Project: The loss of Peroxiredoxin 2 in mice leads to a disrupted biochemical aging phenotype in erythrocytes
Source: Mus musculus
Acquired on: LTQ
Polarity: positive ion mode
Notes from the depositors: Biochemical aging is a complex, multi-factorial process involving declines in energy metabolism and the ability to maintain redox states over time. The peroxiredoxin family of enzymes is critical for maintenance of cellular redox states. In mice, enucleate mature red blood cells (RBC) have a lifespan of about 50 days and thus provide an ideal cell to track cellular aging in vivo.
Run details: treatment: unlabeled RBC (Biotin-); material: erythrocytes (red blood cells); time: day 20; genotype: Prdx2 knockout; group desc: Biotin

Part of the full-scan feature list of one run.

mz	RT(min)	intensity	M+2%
411.5	0.97	7.6e3	-
216.2	0.98	1.3e4	-
162.1	0.99	2.8e4	-
233.2	0.99	1.2e4	-
219.1	1.00	6.7e4	-
484.3	1.00	6.4e4	6
218.1	1.00	1.7e4	-
224.0	1.00	1.2e4	-
274.1	1.00	1.1e4	-
336.9	1.00	1.0e4	-
133.1	1.01	2.1e4	-
240.1	1.01	8.3e3	-
212.1	1.01	1.5e4	-
130.1	1.03	6.0e4	-
428.0	1.04	4.6e4	-
411.3	1.04	7.0e3	-
368.3	1.05	8.9e3	-
407.1	1.05	3.3e4	-
409.3	1.05	1.2e4	-
526.9	1.06	2.7e4	-
196.0	1.08	1.6e4	-
484.3	1.08	1.6e4	-
178.1	1.08	1.3e4	-
535.1	1.08	2.0e4	10
208.1	1.08	1.1e4	-
355.9	1.08	1.1e4	-
276.1	1.08	7.8e3	-
447.8	1.08	7.0e3	-
229.9	1.09	3.7e4	-
192.1	1.09	2.0e4	-
563.8	1.09	1.7e4	-
356.9	1.09	1.6e4	-
242.2	1.09	9.2e3	-
318.0	1.09	8.7e3	-
158.2	1.10	5.5e4	-
256.2	1.10	2.4e4	-
226.1	1.10	2.1e4	-
370.1	1.10	1.7e4	-
385.8	1.10	1.6e4	-
358.2	1.10	9.7e3	-
559.7	1.10	9.4e3	-
268.1	1.10	8.8e3	-
398.2	1.10	7.0e3	-
279.9	1.10	3.5e4	-
370.3	1.10	1.7e4	-
399.0	1.10	1.1e4	-
325.3	1.10	1.1e4	-
278.1	1.10	9.4e3	-
221.1	1.10	9.4e3	-
236.0	1.10	9.3e3	-
570.8	1.10	7.9e3	-
261.2	1.10	7.8e3	-
336.9	1.10	7.7e3	-
108.1	1.11	3.1e4	-
221.9	1.11	2.9e4	-
247.1	1.11	2.3e4	-
122.3	1.11	1.3e4	-
286.7	1.11	8.2e3	-
354.1	1.11	7.5e3	-
267.6	1.11	7.3e3	-
265.3	1.11	6.8e3	-
189.1	1.12	2.1e4	-
321.9	1.12	1.8e4	-
321.2	1.12	1.6e4	-
109.1	1.12	1.3e4	-
113.2	1.12	9.7e3	-
287.0	1.12	9.1e3	-
464.8	1.12	7.5e3	-
265.9	1.12	7.5e3	-
107.1	1.12	4.3e4	-
213.1	1.12	3.8e4	-
546.9	1.12	3.7e4	-
175.1	1.12	2.2e4	-
255.0	1.12	1.7e4	-
784.9	1.12	1.6e4	-
303.0	1.12	1.3e4	-
660.8	1.12	1.2e4	-
237.1	1.12	1.1e4	-
359.1	1.12	1.1e4	-
317.0	1.12	1.1e4	-
431.1	1.12	9.4e3	-
519.0	1.12	8.4e3	-
662.7	1.12	8.2e3	-
332.9	1.12	7.9e3	-
191.1	1.13	1.7e4	-
301.0	1.13	1.5e4	-
543.0	1.13	1.5e4	-
513.0	1.13	1.3e4	-
607.0	1.13	1.1e4	-
358.1	1.13	1.0e4	-
212.2	1.14	2.1e4	-
402.6	1.14	1.1e4	-
296.8	1.14	8.5e3	-
299.2	1.14	7.4e3	-
290.1	1.14	2.5e4	-
744.0	1.14	2.1e4	-
176.1	1.14	1.3e4	-
419.0	1.14	8.2e3	-
229.2	1.15	4.4e4	-
114.2	1.16	4.3e4	-
